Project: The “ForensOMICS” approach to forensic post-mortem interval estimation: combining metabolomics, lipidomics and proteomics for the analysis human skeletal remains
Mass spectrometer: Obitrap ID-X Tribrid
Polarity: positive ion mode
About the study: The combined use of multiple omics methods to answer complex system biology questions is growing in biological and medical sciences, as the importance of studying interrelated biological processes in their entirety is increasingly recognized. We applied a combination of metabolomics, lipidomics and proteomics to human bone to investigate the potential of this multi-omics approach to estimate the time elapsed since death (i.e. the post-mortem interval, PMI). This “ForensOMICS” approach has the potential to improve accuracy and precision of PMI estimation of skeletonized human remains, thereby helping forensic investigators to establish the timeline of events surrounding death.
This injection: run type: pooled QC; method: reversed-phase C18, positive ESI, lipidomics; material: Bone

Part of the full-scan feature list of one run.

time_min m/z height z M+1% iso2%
0.59 708.5112 3.3e6 - - -
1.57 709.4438 2.3e6 2 61 -
1.57 665.4180 2.1e6 2 58 -
1.63 520.3321 3.9e6 1 29 9
1.63 564.3579 3.0e6 1 30 -
1.63 608.3842 2.7e6 1 32 -
1.63 652.4103 2.2e6 1 28 -
1.65 476.3062 5.1e6 1 20 -
1.65 432.2800 4.9e6 1 24 -
1.65 365.1054 2.2e6 1 16 -
1.66 388.2543 4.1e6 1 15 -
1.76 876.5289 2.3e6 - - -
1.83 788.4774 3.2e6 1 41 -
1.83 832.5033 3.0e6 1 46 -
1.83 980.5919 2.9e6 - - -
1.83 1024.6177 2.7e6 - - -
1.83 700.4255 2.6e6 1 50 14
1.83 609.3781 2.5e6 2 68 -
1.83 656.3994 2.1e6 1 37 13
1.85 744.4517 2.8e6 1 45 22
1.85 587.3652 2.6e6 2 74 -
1.85 631.3913 2.1e6 2 69 -
1.87 543.3393 2.7e6 2 73 -
1.87 565.3521 2.8e6 1 36 -
1.87 521.3263 2.5e6 2 62 -
1.91 892.5394 4.1e6 1 53 18
1.91 936.5655 3.1e6 1 57 22
1.92 848.5134 4.6e6 1 49 16
1.92 804.4887 4.0e6 1 50 17
1.97 760.4614 3.6e6 1 49 13
1.97 716.4356 3.2e6 1 39 10
2.02 952.5762 3.2e6 1 56 21
2.02 672.4097 2.8e6 1 43 9
2.02 996.6021 2.7e6 1 71 24
2.02 628.3833 2.3e6 1 32 11
2.07 908.5499 3.1e6 1 60 21
2.07 570.4567 2.8e6 1 35 7
2.07 854.5817 2.3e6 1 53 17
2.08 459.4885 1.5e7 1 32 4
2.08 864.5237 3.5e6 1 53 19
2.08 810.5560 3.3e6 1 43 15
2.08 482.4049 2.8e6 1 28 -
2.08 820.4979 2.7e6 1 62 19
2.08 784.5317 2.3e6 1 47 9
2.08 637.4672 2.1e6 1 33 -
2.10 750.5473 2.1e6 1 44 12
2.11 766.5301 2.6e6 1 50 -
2.15 358.2952 3.3e6 1 27 -
2.15 678.4779 3.3e6 1 40 13
2.15 722.5041 2.8e6 1 47 13
2.20 634.4517 3.0e6 1 33 -
2.22 611.4271 5.6e6 1 41 -
2.22 396.3472 3.8e6 1 32 -
2.22 520.3389 2.9e6 1 23 8
2.22 590.4254 2.7e6 1 32 -
2.33 615.4563 4.0e6 1 39 14
2.34 530.3468 8.4e6 1 34 7
2.34 485.2893 5.7e6 1 26 6
2.34 502.3158 3.5e6 1 29 5
2.34 463.1304 2.5e6 1 42 26
2.37 556.4410 2.4e6 1 30 -
2.38 622.4666 4.9e6 1 39 11
2.39 496.3393 6.4e7 1 28 5
2.43 522.3547 1.9e7 1 27 -
2.44 518.3211 7.7e6 1 27 6
2.46 544.3366 5.4e6 1 25 4
2.46 755.5299 3.5e6 1 37 4
2.46 777.5426 2.4e6 2 87 -
2.50 636.4825 1.3e7 1 37 9
2.50 756.0318 2.5e6 1 21 -
2.51 711.5040 6.2e6 2 70 -
2.51 733.5171 4.3e6 2 94 -
2.55 689.4909 8.0e6 2 77 -
2.55 480.3446 2.7e6 - - -
2.58 650.4982 2.2e7 1 40 11
2.58 645.4648 1.2e7 2 70 -
2.58 667.4780 1.0e7 2 72 -
2.58 482.3603 5.6e6 1 26 5
2.58 353.3525 2.5e6 1 22 -
2.62 582.2064 5.9e6 1 48 30
2.63 554.1750 4.2e6 1 47 30
2.63 371.1015 4.0e6 1 33 17
2.66 601.4387 1.1e7 2 64 -
2.66 623.4517 9.3e6 2 68 -
2.66 508.3756 6.5e6 1 30 4
2.66 546.3995 4.4e6 1 31 -
2.66 1140.8166 2.2e6 1 62 22
2.67 518.3683 2.2e6 1 43 -
2.69 360.3107 1.6e7 1 22 3
2.69 579.4256 1.0e7 2 62 -
2.69 557.4125 8.1e6 2 64 -
2.69 438.3788 2.6e6 - - -
2.78 524.3703 5.4e7 1 29 5
2.78 664.5139 1.3e7 1 42 10
2.78 535.3995 5.4e6 2 62 -
2.78 835.5840 4.5e6 2 87 -
2.78 513.3866 4.2e6 2 58 -
2.78 857.5970 3.6e6 2 97 -
2.78 577.7432 2.6e6 3 93 -
2.78 1052.7642 2.3e6 1 52 19
2.79 1008.7379 3.0e6 1 55 22
2.79 563.0677 2.5e6 3 97 -
2.82 813.5713 6.1e6 2 87 -
2.82 964.7118 2.6e6 1 56 16
2.83 491.3738 2.7e6 2 49 -
2.83 548.3926 2.3e6 3 91 -
2.89 769.5457 1.1e7 2 80 -
2.89 791.5584 6.7e6 2 80 -
2.89 482.3239 2.2e6 1 38 -
2.89 920.6857 2.1e6 1 55 15
2.90 747.5330 1.4e7 2 81 -
2.90 876.6601 2.9e6 1 50 8
2.95 832.6342 2.9e6 1 44 -
2.96 725.5200 1.5e7 2 78 -
2.97 431.3843 5.6e6 1 26 5
2.98 703.5067 1.8e7 2 79 -
2.99 656.2253 6.1e6 1 58 39
3.01 628.1938 9.4e6 1 58 40
3.02 788.6079 3.4e6 1 40 -
3.03 681.4935 1.8e7 2 80 -
3.06 659.4807 2.5e7 2 72 -
3.07 744.5823 2.4e6 1 43 -
3.09 510.3914 2.5e6 1 31 5
3.10 637.4673 1.3e7 2 71 -
3.16 615.4542 1.5e7 2 65 -
3.16 523.3598 4.0e6 1 30 -
3.20 1168.8468 4.3e6 1 67 23
3.20 747.4642 3.8e6 1 48 14
3.21 742.5087 1.7e7 1 46 13
3.21 593.4410 1.1e7 2 63 -
3.24 571.4279 9.4e6 2 62 -
3.24 1124.8213 4.3e6 1 62 25
3.27 549.3753 3.7e6 1 31 -
3.29 1080.7955 3.6e6 1 67 24
3.29 413.3239 3.5e6 1 30 -
3.30 589.4429 4.6e6 1 40 8
3.30 549.4150 4.2e6 2 67 -
3.30 631.4534 2.2e6 1 31 -
3.32 693.4537 3.3e6 1 43 -
3.35 691.5107 6.5e6 1 40 15
3.35 665.4954 5.4e6 1 49 -
3.36 527.4020 7.0e6 2 67 -
3.37 992.7429 6.2e6 1 56 26
3.37 1036.7691 5.6e6 1 65 21
3.37 614.4821 3.4e6 1 27 -
3.37 582.5444 3.1e6 1 44 13
3.37 600.4672 2.2e6 1 34 -
3.38 505.8907 3.5e6 - - -
3.42 505.3894 6.3e6 1 20 -
3.42 512.4151 2.5e6 - - -
3.42 638.5343 2.3e6 - - -
3.45 948.7173 6.4e6 1 53 17
3.45 483.3763 3.6e6 2 55 -
3.45 686.5553 2.3e6 1 50 -
3.45 612.5182 2.2e6 1 49 -
3.45 714.5867 2.2e6 1 48 13
3.45 556.4567 2.1e6 1 36 9
3.45 702.5360 2.1e6 - - -
3.53 702.2126 1.1e7 1 62 49
3.53 730.2438 4.0e6 1 64 50
3.53 904.6911 3.5e6 1 54 17
3.62 860.6648 3.5e6 1 56 13
3.67 816.6388 3.1e6 1 47 15
3.74 772.6134 3.3e6 1 44 9
3.74 612.5186 2.2e6 1 40 8
3.75 934.6384 2.3e6 1 71 21
3.76 549.4509 2.2e6 1 44 9
3.80 386.3420 2.7e6 1 28 -
3.83 589.4430 1.6e7 1 38 -
3.83 408.3238 2.7e6 1 26 -
3.89 633.4689 3.2e6 1 42 10
3.90 615.4581 3.0e7 - - -
3.92 610.5030 4.5e6 - - -
3.92 575.4661 3.5e6 1 36 -
3.92 819.5937 2.1e6 - - -
3.93 616.4616 1.2e7 - - -
3.93 823.6555 2.3e6 1 58 19
3.97 617.4736 1.5e7 1 40 11
3.97 638.5346 3.1e6 1 47 -
3.97 991.6245 2.9e6 1 71 25
3.97 1013.6062 2.6e6 1 78 24
3.98 612.5185 6.8e6 1 44 8
4.00 368.4254 3.3e6 1 28 -
4.05 352.3573 1.0e7 1 31 4
4.10 724.5938 2.4e6 1 57 11
4.25 776.2310 9.8e6 1 74 58
4.25 640.5500 5.4e6 1 49 9
4.25 804.2620 3.7e6 1 81 68
4.25 577.4816 3.2e6 1 36 8
4.25 738.6092 3.1e6 1 57 16
4.29 596.2221 2.3e6 1 48 36
4.54 464.3731 1.4e7 1 32 6
4.54 419.3157 8.7e6 1 28 -
4.54 441.2974 4.5e6 1 26 -
4.76 640.5501 1.1e7 1 39 10
4.77 617.4741 4.1e7 1 39 9
4.77 612.5188 1.1e7 1 42 9
4.77 577.4816 7.9e6 1 35 10
4.77 639.4562 2.2e6 1 43 -
4.82 441.2974 7.6e6 1 24 5
